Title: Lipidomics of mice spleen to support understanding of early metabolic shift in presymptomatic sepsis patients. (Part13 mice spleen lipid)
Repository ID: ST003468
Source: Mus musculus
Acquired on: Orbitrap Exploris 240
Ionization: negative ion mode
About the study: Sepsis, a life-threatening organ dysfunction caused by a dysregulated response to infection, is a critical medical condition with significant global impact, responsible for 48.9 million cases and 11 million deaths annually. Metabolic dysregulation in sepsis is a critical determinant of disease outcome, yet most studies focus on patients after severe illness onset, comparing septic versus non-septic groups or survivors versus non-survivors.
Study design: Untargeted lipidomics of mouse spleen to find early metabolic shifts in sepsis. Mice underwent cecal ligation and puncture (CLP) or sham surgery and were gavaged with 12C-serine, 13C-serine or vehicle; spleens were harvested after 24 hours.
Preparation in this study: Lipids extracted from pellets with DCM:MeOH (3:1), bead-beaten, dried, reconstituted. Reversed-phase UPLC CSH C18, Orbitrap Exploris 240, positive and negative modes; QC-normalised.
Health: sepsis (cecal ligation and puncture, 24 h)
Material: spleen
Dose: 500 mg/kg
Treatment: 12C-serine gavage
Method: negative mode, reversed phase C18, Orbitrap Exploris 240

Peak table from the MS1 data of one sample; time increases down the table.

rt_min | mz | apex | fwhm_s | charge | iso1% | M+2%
3.27 | 625.106 | 2.0e5 | 3 | - | - | -
3.27 | 609.135 | 1.8e5 | 4 | 1 | 47 | -
3.27 | 623.108 | 1.8e5 | 4 | 1 | 54 | -
3.27 | 695.110 | 1.5e5 | 3 | - | - | -
3.27 | 321.904 | 1.2e5 | 12 | - | - | -
3.27 | 861.338 | 1.1e5 | 4 | - | - | -
3.27 | 701.085 | 1.1e5 | 4 | - | - | -
3.27 | 880.263 | 1.1e5 | 3 | - | - | -
3.27 | 606.140 | 1.0e5 | 3 | - | - | -
3.27 | 627.027 | 9.6e4 | 3 | - | - | -
3.28 | 625.031 | 1.7e5 | 4 | - | - | -
3.29 | 744.047 | 2.1e5 | 10 | 1 | 58 | 61
3.32 | 225.897 | 1.2e5 | 32 | - | - | -
3.32 | 512.166 | 1.1e5 | 31 | - | - | -
3.33 | 219.845 | 7.0e5 | 30 | - | - | -
3.33 | 221.842 | 4.4e5 | 31 | - | - | -
3.33 | 215.868 | 3.0e5 | 31 | - | - | -
3.33 | 217.866 | 2.0e5 | 16 | - | - | -
3.33 | 229.874 | 1.3e5 | 32 | - | - | -
3.33 | 239.949 | 1.2e5 | 32 | - | - | -
3.33 | 468.106 | 1.1e5 | 3 | - | - | -
3.33 | 470.102 | 1.1e5 | 3 | - | - | -
3.34 | 210.950 | 5.7e5 | 32 | - | - | -
3.34 | 256.955 | 4.8e5 | 32 | - | - | -
3.34 | 731.066 | 2.3e5 | 3 | 1 | 66 | 58
3.34 | 641.107 | 1.4e5 | 3 | 1 | 65 | 43
3.34 | 252.997 | 9.3e4 | 30 | - | - | -
3.35 | 717.105 | 3.5e5 | 3 | 1 | 59 | 53
3.35 | 785.092 | 2.7e5 | 3 | 1 | 65 | -
3.35 | 671.099 | 2.4e5 | 3 | - | - | -
3.35 | 672.099 | 1.8e5 | 3 | - | - | -
3.35 | 673.098 | 1.3e5 | 3 | 1 | 43 | -
3.35 | 504.135 | 1.3e5 | 31 | - | - | -
3.35 | 231.918 | 1.1e5 | 31 | - | - | -
3.36 | 787.066 | 1.3e5 | 3 | 1 | 67 | 69
3.36 | 805.992 | 1.3e5 | 4 | 1 | 69 | 80
3.36 | 797.962 | 1.2e5 | 3 | 1 | 60 | 44
3.36 | 795.963 | 9.8e4 | 3 | 1 | 80 | -
3.38 | 204.974 | 1.2e5 | 29 | - | - | -
3.38 | 263.889 | 1.1e5 | 25 | - | - | -
3.39 | 494.106 | 1.5e5 | 26 | 1 | 25 | 38
3.40 | 257.819 | 2.0e5 | 30 | - | - | -
3.41 | 341.049 | 2.3e5 | 30 | - | - | -
3.43 | 621.111 | 3.8e5 | 4 | 1 | 55 | 33
3.43 | 630.007 | 2.3e5 | 4 | 1 | 50 | 89
3.43 | 640.036 | 2.1e5 | 4 | 1 | 33 | 60
3.43 | 492.109 | 1.4e5 | 31 | - | - | -
3.44 | 581.140 | 9.8e4 | 5 | - | - | -
3.45 | 734.018 | 2.3e5 | 3 | - | - | -
3.46 | 567.088 | 5.7e5 | 3 | 1 | 51 | 35
3.46 | 657.138 | 5.0e5 | 4 | - | - | -
3.46 | 759.003 | 4.3e5 | 3 | 1 | 51 | 71
3.46 | 658.138 | 3.4e5 | 3 | 1 | 62 | 24
3.46 | 203.087 | 2.9e5 | 4 | - | - | -
3.46 | 593.122 | 2.6e5 | 3 | 1 | 51 | 17
3.46 | 255.822 | 2.1e5 | 28 | - | - | -
3.46 | 795.088 | 1.8e5 | 3 | 1 | 68 | 41
3.46 | 773.971 | 1.6e5 | 3 | 1 | 36 | -
3.46 | 814.012 | 1.2e5 | 3 | 1 | 80 | 99
3.46 | 218.817 | 1.2e5 | 25 | - | - | -
3.46 | 771.110 | 1.2e5 | 4 | - | - | -
3.46 | 702.025 | 1.1e5 | 3 | - | - | -
3.46 | 203.074 | 1.1e5 | 4 | - | - | -
3.46 | 937.335 | 1.1e5 | 3 | - | - | -
3.46 | 770.106 | 1.1e5 | 3 | - | - | -
3.46 | 683.134 | 1.0e5 | 3 | 1 | 47 | -
3.46 | 696.148 | 9.3e4 | 3 | - | - | -
3.47 | 769.032 | 3.3e5 | 4 | 1 | 54 | 38
3.47 | 1276.183 | 3.1e5 | 3 | 1 | 111 | -
3.47 | 796.008 | 1.8e5 | 3 | 1 | 35 | 61
3.47 | 589.069 | 1.8e5 | 3 | 1 | 42 | -
3.47 | 699.107 | 1.4e5 | 4 | 1 | 49 | 85
3.47 | 670.115 | 1.3e5 | 3 | - | - | -
3.47 | 824.041 | 1.1e5 | 4 | 1 | 57 | 41
3.47 | 356.923 | 1.1e5 | 3 | - | - | -
3.47 | 700.021 | 1.1e5 | 4 | - | - | -
3.47 | 762.075 | 1.1e5 | 4 | - | - | -
3.47 | 958.258 | 1.0e5 | 5 | - | - | -
3.47 | 711.069 | 9.9e4 | 7 | - | - | -
3.47 | 957.262 | 9.9e4 | 4 | - | - | -
3.47 | 956.259 | 9.8e4 | 5 | - | - | -
3.47 | 220.814 | 9.6e4 | 19 | - | - | -
3.47 | 701.026 | 9.5e4 | 5 | - | - | -
3.50 | 303.939 | 1.1e5 | 23 | - | - | -
3.51 | 209.834 | 1.5e5 | 29 | - | - | -
3.51 | 219.892 | 1.2e5 | 29 | - | - | -
3.52 | 785.092 | 2.4e5 | 4 | 1 | 69 | 52
3.52 | 770.016 | 9.3e4 | 3 | - | - | -
3.54 | 207.837 | 4.0e5 | 30 | - | - | -
3.54 | 741.062 | 2.8e5 | 4 | 1 | 71 | 47
3.54 | 671.099 | 2.6e5 | 4 | 1 | 61 | 46
3.54 | 759.987 | 2.3e5 | 4 | 1 | 74 | 96
3.54 | 707.076 | 2.0e5 | 3 | 1 | 58 | 78
3.54 | 797.962 | 1.4e5 | 3 | 1 | 53 | 50
3.54 | 795.964 | 1.2e5 | 3 | 1 | 81 | -
3.54 | 221.889 | 1.2e5 | 26 | - | - | -
3.56 | 416.074 | 1.2e5 | 14 | 1 | 21 | -
3.58 | 681.078 | 3.1e5 | 4 | 1 | 53 | 38
3.58 | 689.974 | 1.6e5 | 4 | 1 | 49 | 96
3.58 | 700.002 | 1.6e5 | 4 | 1 | 48 | 59
3.62 | 621.111 | 2.2e5 | 3 | 1 | 36 | 28
3.62 | 630.007 | 1.2e5 | 4 | 1 | 46 | 95
3.62 | 640.036 | 9.4e4 | 4 | 1 | 47 | 63
3.65 | 205.840 | 3.9e5 | 30 | - | - | -
3.65 | 418.071 | 1.1e5 | 13 | 1 | 23 | -
3.69 | 261.892 | 1.7e5 | 31 | - | - | -
3.70 | 791.487 | 1.9e5 | 4 | 1 | 47 | -
3.72 | 831.045 | 5.7e5 | 8 | - | - | -
3.72 | 806.042 | 3.5e5 | 7 | - | - | -
3.72 | 538.411 | 2.8e5 | 3 | 1 | 49 | -
3.72 | 863.073 | 1.1e5 | 6 | - | - | -
3.73 | 848.009 | 5.7e5 | 8 | - | - | -
3.73 | 816.070 | 2.4e5 | 7 | - | - | -
3.73 | 771.146 | 2.2e5 | 6 | 1 | 70 | -
3.73 | 797.165 | 2.0e5 | 5 | - | - | -
3.73 | 852.047 | 1.9e5 | 5 | - | - | -
3.73 | 886.052 | 1.4e5 | 8 | - | - | -
3.73 | 227.492 | 1.3e5 | 5 | - | - | -
3.74 | 849.122 | 6.3e5 | 5 | 1 | 63 | 43
3.74 | 868.050 | 6.2e5 | 6 | 1 | 73 | 98
3.74 | 747.168 | 5.9e5 | 4 | 1 | 77 | 29
3.74 | 203.074 | 5.1e5 | 4 | - | - | -
3.74 | 841.173 | 3.4e5 | 5 | 1 | 75 | -
3.74 | 834.042 | 3.3e5 | 6 | - | - | -
3.74 | 812.103 | 3.2e5 | 4 | 1 | 59 | 70
3.74 | 763.156 | 3.2e5 | 5 | - | - | -
3.74 | 878.076 | 3.1e5 | 5 | - | - | -
3.74 | 790.175 | 3.0e5 | 3 | - | - | -
3.74 | 843.149 | 2.9e5 | 7 | 1 | 71 | -
3.74 | 765.154 | 2.9e5 | 4 | - | - | -
3.74 | 815.154 | 2.7e5 | 5 | 1 | 53 | 49
3.74 | 868.129 | 2.7e5 | 7 | 1 | 70 | -
3.74 | 709.168 | 2.5e5 | 5 | - | - | -
3.74 | 201.071 | 2.4e5 | 5 | - | - | -
3.74 | 710.170 | 2.1e5 | 3 | - | - | -
3.74 | 431.104 | 2.0e5 | 3 | - | - | -
3.74 | 775.066 | 1.9e5 | 5 | - | - | -
3.74 | 798.166 | 1.8e5 | 6 | - | - | -
3.74 | 845.059 | 1.6e5 | 5 | - | - | -
3.74 | 1481.246 | 1.5e5 | 5 | - | - | -
3.74 | 857.055 | 1.3e5 | 6 | - | - | -
3.74 | 888.051 | 1.3e5 | 6 | - | - | -
3.74 | 424.911 | 1.2e5 | 3 | - | - | -
3.74 | 856.052 | 1.1e5 | 6 | - | - | -
3.76 | 746.168 | 7.4e5 | 5 | - | - | -
3.76 | 224.027 | 6.7e5 | 3 | - | - | -
3.76 | 225.025 | 5.2e5 | 3 | - | - | -
3.76 | 754.177 | 3.3e5 | 4 | - | - | -
3.76 | 879.078 | 3.1e5 | 5 | 1 | 69 | -
3.76 | 773.143 | 3.0e5 | 6 | - | - | -
3.76 | 896.081 | 2.8e5 | 5 | 1 | 58 | 52
3.76 | 841.070 | 2.5e5 | 5 | 1 | 72 | 49
3.76 | 773.069 | 2.4e5 | 4 | - | - | -
3.76 | 867.128 | 2.4e5 | 8 | - | - | -
3.76 | 507.121 | 2.3e5 | 3 | - | - | -
3.76 | 817.071 | 2.2e5 | 6 | - | - | -
3.76 | 783.096 | 2.2e5 | 4 | - | - | -
3.76 | 785.095 | 1.7e5 | 5 | - | - | -
3.77 | 447.064 | 6.3e5 | 4 | - | - | -
3.77 | 823.062 | 5.5e5 | 7 | 1 | 51 | 33
3.77 | 357.013 | 4.0e5 | 5 | - | - | -
3.77 | 872.044 | 2.7e5 | 5 | - | - | -
3.77 | 774.143 | 2.6e5 | 4 | 1 | 43 | -
3.77 | 764.157 | 2.6e5 | 5 | - | - | -
3.77 | 807.042 | 2.5e5 | 7 | - | - | -
3.77 | 445.084 | 2.1e5 | 4 | - | - | -
3.78 | 844.013 | 6.7e5 | 7 | 1 | 61 | -
3.78 | 847.011 | 6.0e5 | 7 | - | - | -
3.78 | 849.008 | 3.9e5 | 7 | 1 | 61 | -
3.78 | 835.042 | 2.4e5 | 7 | - | - | -
3.78 | 1346.244 | 1.4e5 | 3 | - | - | -
3.79 | 443.247 | 6.5e5 | 5 | - | - | -
3.79 | 833.041 | 4.5e5 | 8 | - | - | -
3.79 | 832.044 | 4.3e5 | 8 | - | - | -
3.79 | 645.130 | 3.3e5 | 5 | 1 | 55 | 91
3.79 | 444.249 | 3.2e5 | 4 | - | - | -
3.79 | 669.120 | 2.6e5 | 3 | 1 | 57 | 36
3.79 | 1347.247 | 2.3e5 | 3 | 1 | 62 | -
3.79 | 1181.340 | 1.7e5 | 3 | 1 | 46 | -
3.79 | 867.019 | 1.6e5 | 3 | - | - | -
3.79 | 854.047 | 1.3e5 | 3 | - | - | -
3.80 | 754.076 | 4.5e5 | 5 | 1 | 61 | 49
3.80 | 483.348 | 2.8e5 | 3 | 1 | 38 | -
3.80 | 588.170 | 1.7e5 | 6 | 1 | 36 | -
3.80 | 767.487 | 1.5e5 | 3 | - | - | -
3.80 | 1180.337 | 1.2e5 | 3 | - | - | -
3.81 | 559.216 | 6.4e5 | 6 | 1 | 37 | 14
3.81 | 568.112 | 5.2e5 | 6 | 1 | 40 | 82
3.81 | 734.018 | 4.3e5 | 3 | 1 | 69 | 96
3.81 | 591.118 | 9.6e4 | 5 | 1 | 50 | -
3.82 | 578.141 | 6.1e5 | 6 | 1 | 40 | 48
3.82 | 572.107 | 1.1e5 | 6 | - | - | -
3.89 | 595.101 | 5.9e5 | 5 | 1 | 59 | 38
3.89 | 755.115 | 4.7e5 | 4 | 1 | 71 | 57
3.89 | 774.039 | 4.4e5 | 4 | 1 | 69 | 83
3.89 | 784.068 | 3.9e5 | 4 | 1 | 60 | 49
3.89 | 341.049 | 2.3e5 | 14 | - | - | -
3.89 | 721.127 | 1.5e5 | 3 | - | - | -
3.89 | 723.124 | 1.5e5 | 4 | 1 | 46 | -
3.89 | 748.146 | 1.2e5 | 4 | 1 | 59 | 40
3.91 | 221.025 | 2.4e5 | 58 | - | - | -
3.92 | 210.950 | 4.9e5 | 57 | - | - | -
3.92 | 299.002 | 2.3e5 | 14 | 1 | 10 | -
3.92 | 204.974 | 1.1e5 | 12 | - | - | -
3.92 | 252.997 | 9.3e4 | 13 | - | - | -
3.92 | 346.018 | 9.3e4 | 56 | - | - | -
3.93 | 256.955 | 4.3e5 | 58 | 1 | 6 | -
3.93 | 493.242 | 2.7e5 | 14 | - | - | -
3.93 | 261.892 | 1.8e5 | 11 | - | - | -
3.93 | 502.137 | 1.6e5 | 13 | 1 | 27 | 74
3.93 | 263.889 | 1.4e5 | 12 | - | - | -
3.94 | 715.126 | 2.6e5 | 7 | 1 | 65 | 52
3.94 | 492.109 | 1.5e5 | 12 | 1 | 26 | 87
3.94 | 783.113 | 1.1e5 | 6 | 1 | 54 | 35
3.94 | 416.074 | 9.9e4 | 12 | 1 | 28 | 95
3.95 | 831.094 | 1.1e5 | 5 | 1 | 70 | 46
3.96 | 303.939 | 9.8e4 | 12 | - | - | -
4.01 | 867.517 | 2.3e5 | 5 | 1 | 50 | 18
4.02 | 729.177 | 3.0e5 | 5 | 1 | 69 | 51
4.03 | 803.104 | 4.8e5 | 4 | - | - | -
4.03 | 454.134 | 4.4e5 | 5 | 1 | 23 | 72
4.03 | 804.105 | 4.2e5 | 3 | - | - | -
4.03 | 448.099 | 4.0e5 | 5 | 1 | 25 | 9
4.03 | 805.104 | 3.6e5 | 3 | 1 | 52 | 20
4.03 | 671.099 | 3.1e5 | 3 | 1 | 66 | 49
4.03 | 642.108 | 3.0e5 | 3 | 1 | 57 | 32
4.03 | 297.047 | 2.5e5 | 5 | 1 | 17 | 12
4.03 | 519.103 | 2.2e5 | 4 | - | - | -
4.03 | 495.221 | 2.1e5 | 5 | 1 | 31 | -
4.03 | 421.226 | 2.1e5 | 5 | 1 | 23 | -
4.03 | 221.889 | 2.1e5 | 8 | - | - | -
4.03 | 468.186 | 1.9e5 | 3 | 1 | 25 | 51
4.03 | 849.110 | 1.8e5 | 3 | 1 | 61 | 43
4.03 | 491.359 | 1.6e5 | 4 | 1 | 29 | -
4.03 | 445.238 | 1.6e5 | 4 | 1 | 31 | -
4.03 | 520.103 | 1.4e5 | 4 | 1 | 41 | -
4.03 | 283.264 | 1.3e5 | 5 | 1 | 16 | -
4.03 | 650.458 | 1.2e5 | 3 | 1 | 52 | -
4.03 | 744.136 | 1.1e5 | 5 | - | - | -
4.03 | 464.163 | 1.0e5 | 5 | - | - | -
4.04 | 731.066 | 5.1e5 | 4 | 1 | 72 | 55
4.04 | 641.107 | 4.4e5 | 3 | - | - | -
4.04 | 505.051 | 3.4e5 | 4 | 1 | 49 | 31
4.04 | 402.163 | 3.1e5 | 5 | 1 | 22 | 34
4.04 | 219.892 | 2.4e5 | 8 | - | - | -
4.04 | 504.116 | 2.3e5 | 5 | 1 | 28 | 78
4.04 | 667.141 | 2.2e5 | 4 | 1 | 64 | 38
4.04 | 686.152 | 1.6e5 | 5 | - | - | -
4.05 | 383.189 | 5.3e5 | 5 | - | - | -
4.05 | 721.126 | 4.8e5 | 5 | 1 | 60 | 77
4.05 | 412.192 | 4.0e5 | 5 | 1 | 33 | -
4.05 | 748.146 | 2.9e5 | 5 | 1 | 69 | 47
4.05 | 384.196 | 2.4e5 | 5 | 1 | 22 | -
4.05 | 685.151 | 2.1e5 | 5 | - | - | -
4.05 | 229.920 | 1.7e5 | 39 | - | - | -
4.05 | 428.187 | 1.3e5 | 5 | 1 | 38 | -
4.05 | 239.949 | 1.2e5 | 55 | - | - | -
4.06 | 687.150 | 1.3e5 | 5 | 1 | 49 | -
4.06 | 885.489 | 1.2e5 | 9 | 1 | 62 | -
4.06 | 231.918 | 1.2e5 | 54 | - | - | -
4.07 | 655.159 | 3.1e5 | 6 | 1 | 66 | 50
4.07 | 784.068 | 2.5e5 | 5 | 1 | 58 | 49
4.07 | 774.039 | 2.1e5 | 5 | 1 | 54 | 72
4.07 | 755.115 | 1.8e5 | 6 | 1 | 73 | 57
4.07 | 731.153 | 1.3e5 | 4 | 1 | 66 | 50
4.11 | 510.197 | 5.9e5 | 4 | 1 | 30 | 65
4.11 | 604.461 | 2.1e5 | 5 | 1 | 43 | -
4.11 | 550.168 | 2.0e5 | 4 | 1 | 23 | -
4.12 | 546.174 | 6.1e5 | 4 | 1 | 26 | 87
4.12 | 808.035 | 4.3e5 | 5 | 1 | 67 | 107
4.12 | 828.095 | 3.3e5 | 4 | 1 | 74 | 57
4.12 | 431.032 | 1.8e5 | 4 | 1 | 40 | 27
4.12 | 229.874 | 1.3e5 | 55 | - | - | -
4.12 | 521.082 | 1.3e5 | 4 | 1 | 43 | 25
4.12 | 593.122 | 1.0e5 | 4 | - | - | -
4.14 | 745.117 | 1.3e5 | 3 | 1 | 66 | 68
4.15 | 768.109 | 1.4e5 | 5 | 1 | 60 | 46
4.15 | 711.161 | 1.3e5 | 5 | 1 | 52 | 44
4.16 | 758.080 | 6.9e5 | 5 | 1 | 59 | 72
4.16 | 740.021 | 2.7e5 | 4 | 1 | 48 | 50
4.16 | 738.022 | 2.4e5 | 5 | 1 | 46 | -
4.17 | 744.048 | 1.6e5 | 11 | 1 | 61 | 99
4.20 | 803.104 | 1.2e5 | 4 | 1 | 65 | 72
4.23 | 843.517 | 1.9e5 | 5 | 1 | 50 | 14
4.23 | 303.939 | 1.2e5 | 19 | - | - | -
4.25 | 416.074 | 1.2e5 | 22 | - | - | -
4.27 | 861.489 | 1.8e5 | 5 | 1 | 51 | -
4.28 | 923.460 | 1.0e5 | 5 | 1 | 55 | -
4.30 | 418.071 | 1.1e5 | 24 | - | - | -
4.31 | 834.006 | 1.1e5 | 4 | 1 | 78 | 100
4.33 | 207.837 | 4.5e5 | 39 | - | - | -
4.33 | 225.897 | 1.4e5 | 54 | - | - | -
4.34 | 867.518 | 2.0e5 | 5 | 1 | 58 | 20
4.34 | 854.497 | 1.9e5 | 5 | 1 | 55 | 14
4.34 | 843.517 | 1.7e5 | 4 | - | - | -
4.34 | 928.034 | 1.3e5 | 7 | 1 | 39 | -
4.34 | 297.869 | 1.0e5 | 39 | - | - | -
4.35 | 674.098 | 2.3e5 | 9 | - | - | -
4.35 | 798.128 | 1.5e5 | 8 | - | - | -
4.35 | 574.451 | 1.5e5 | 5 | 1 | 32 | -
4.35 | 940.089 | 1.2e5 | 7 | - | - | -
4.36 | 924.037 | 4.5e5 | 7 | 1 | 73 | 90
4.36 | 819.517 | 3.1e5 | 5 | 1 | 51 | 18
4.36 | 908.111 | 2.5e5 | 7 | - | - | -
4.36 | 789.144 | 2.0e5 | 7 | 1 | 62 | 50
4.38 | 905.978 | 3.8e5 | 7 | 1 | 65 | 60
4.39 | 905.113 | 7.8e5 | 7 | 1 | 75 | 60
4.39 | 903.980 | 2.5e5 | 6 | 1 | 78 | -
4.39 | 909.112 | 1.3e5 | 7 | 1 | 37 | -
4.39 | 930.060 | 1.2e5 | 8 | 1 | 62 | 57
4.41 | 831.113 | 5.8e5 | 7 | - | - | -
4.41 | 803.105 | 3.6e5 | 5 | - | - | -
4.41 | 804.105 | 3.0e5 | 5 | 1 | 73 | 32
4.41 | 341.049 | 2.3e5 | 40 | - | - | -
4.41 | 938.090 | 1.3e5 | 7 | - | - | -
4.42 | 850.037 | 6.6e5 | 4 | 1 | 59 | 82
4.42 | 832.113 | 5.2e5 | 5 | 1 | 80 | 36
4.42 | 875.142 | 4.2e5 | 5 | 1 | 73 | 57
4.42 | 860.065 | 3.6e5 | 5 | 1 | 70 | 65
4.42 | 797.126 | 2.2e5 | 10 | - | - | -
4.42 | 824.145 | 1.1e5 | 5 | 1 | 83 | 76
4.42 | 203.074 | 9.4e4 | 5 | - | - | -
4.43 | 202.079 | 7.8e5 | 7 | 1 | 13 | -
4.43 | 203.087 | 2.4e5 | 5 | - | - | -
4.43 | 837.490 | 1.6e5 | 5 | 1 | 45 | -
4.43 | 675.096 | 1.4e5 | 9 | 1 | 38 | -
4.43 | 770.986 | 1.2e5 | 5 | 1 | 32 | -
4.43 | 886.015 | 1.1e5 | 5 | 1 | 64 | 100
4.43 | 737.010 | 9.7e4 | 5 | - | - | -
4.44 | 780.045 | 2.9e5 | 5 | 1 | 62 | 47
4.44 | 769.148 | 1.9e5 | 5 | - | - | -
4.44 | 772.025 | 1.5e5 | 5 | 1 | 60 | -
4.44 | 1098.202 | 1.1e5 | 3 | 1 | 91 | 64
4.44 | 801.049 | 1.1e5 | 5 | 1 | 76 | 79
4.45 | 753.964 | 7.6e5 | 5 | 1 | 61 | -
4.45 | 784.049 | 6.3e5 | 5 | 1 | 58 | 41
4.45 | 788.074 | 5.0e5 | 5 | 1 | 71 | 80
4.45 | 824.004 | 4.1e5 | 5 | 1 | 58 | 77
4.45 | 813.974 | 3.9e5 | 4 | 1 | 63 | 107
4.45 | 639.127 | 3.2e5 | 3 | 1 | 60 | 33
4.45 | 761.996 | 2.7e5 | 4 | 1 | 45 | -
4.45 | 593.122 | 2.5e5 | 5 | - | - | -
4.45 | 786.999 | 2.2e5 | 5 | 1 | 56 | 68
4.45 | 817.970 | 1.9e5 | 5 | 1 | 55 | -
4.45 | 594.123 | 1.7e5 | 4 | - | - | -
4.45 | 779.049 | 1.7e5 | 4 | - | - | -
4.45 | 770.149 | 1.6e5 | 4 | 1 | 67 | -
4.45 | 722.050 | 1.6e5 | 4 | 1 | 67 | 54
4.45 | 834.033 | 1.5e5 | 4 | 1 | 53 | 47
4.45 | 720.992 | 1.5e5 | 5 | 1 | 47 | -
4.45 | 778.050 | 1.5e5 | 5 | - | - | -
4.45 | 683.134 | 1.5e5 | 4 | - | - | -
4.45 | 739.011 | 1.5e5 | 4 | 1 | 42 | 49
4.45 | 718.995 | 1.3e5 | 4 | 1 | 67 | -
4.45 | 1188.253 | 1.3e5 | 3 | 1 | 93 | -
4.45 | 684.136 | 1.1e5 | 4 | 1 | 71 | -
4.45 | 1187.250 | 1.1e5 | 3 | - | - | -
4.45 | 595.122 | 1.1e5 | 5 | 1 | 56 | -
4.45 | 729.025 | 9.4e4 | 5 | 1 | 68 | 93
4.46 | 695.130 | 4.0e5 | 5 | 1 | 58 | 35
4.46 | 805.076 | 2.2e5 | 3 | 1 | 54 | 45
4.46 | 798.099 | 1.6e5 | 4 | - | - | -
4.46 | 799.103 | 1.5e5 | 3 | 1 | 63 | -
4.46 | 954.123 | 1.1e5 | 3 | - | - | -
4.46 | 953.121 | 1.0e5 | 4 | - | - | -
4.46 | 776.972 | 9.5e4 | 5 | - | - | -
4.47 | 714.054 | 1.5e5 | 5 | 1 | 51 | 88
4.47 | 708.021 | 1.0e5 | 4 | - | - | -
4.48 | 704.026 | 2.1e5 | 5 | 1 | 54 | 96
4.49 | 618.477 | 1.6e5 | 5 | 1 | 44 | -
4.49 | 574.451 | 9.6e4 | 4 | - | - | -
4.50 | 205.840 | 4.0e5 | 40 | - | - | -
4.50 | 346.177 | 3.0e5 | 5 | 1 | 20 | -
4.53 | 209.834 | 1.5e5 | 39 | - | - | -
4.57 | 843.517 | 2.0e5 | 5 | 1 | 54 | 16
4.59 | 819.518 | 1.6e5 | 5 | 1 | 48 | 13
4.62 | 830.497 | 1.3e5 | 6 | 1 | 53 | 20
4.62 | 829.134 | 1.1e5 | 6 | 1 | 76 | 66
4.63 | 848.058 | 1.7e5 | 5 | 1 | 72 | 88
4.63 | 858.087 | 1.5e5 | 5 | 1 | 65 | 52
4.64 | 519.103 | 9.6e4 | 8 | 1 | 40 | 32
4.65 | 669.120 | 1.3e5 | 5 | 1 | 62 | 27
4.66 | 221.842 | 4.8e5 | 40 | - | - | -
4.66 | 579.070 | 1.2e5 | 7 | 1 | 49 | 40
4.67 | 869.533 | 2.9e5 | 5 | 1 | 55 | 19
4.67 | 255.822 | 2.2e5 | 39 | - | - | -
4.67 | 223.839 | 9.3e4 | 41 | - | - | -
4.68 | 219.845 | 7.8e5 | 40 | - | - | -
4.68 | 215.868 | 2.9e5 | 56 | - | - | -
4.68 | 257.819 | 2.0e5 | 41 | - | - | -
4.68 | 261.892 | 2.0e5 | 16 | - | - | -
4.68 | 881.518 | 1.9e5 | 5 | 1 | 50 | -
4.68 | 217.866 | 1.9e5 | 54 | - | - | -
4.68 | 263.889 | 1.2e5 | 39 | - | - | -
4.73 | 919.032 | 4.7e5 | 9 | - | - | -
4.73 | 915.090 | 2.4e5 | 8 | - | - | -
4.73 | 909.060 | 2.4e5 | 8 | - | - | -
4.74 | 944.067 | 4.8e5 | 8 | 1 | 76 | -
4.74 | 880.061 | 3.5e5 | 8 | 1 | 82 | -
4.74 | 638.833 | 1.6e5 | 8 | - | - | -
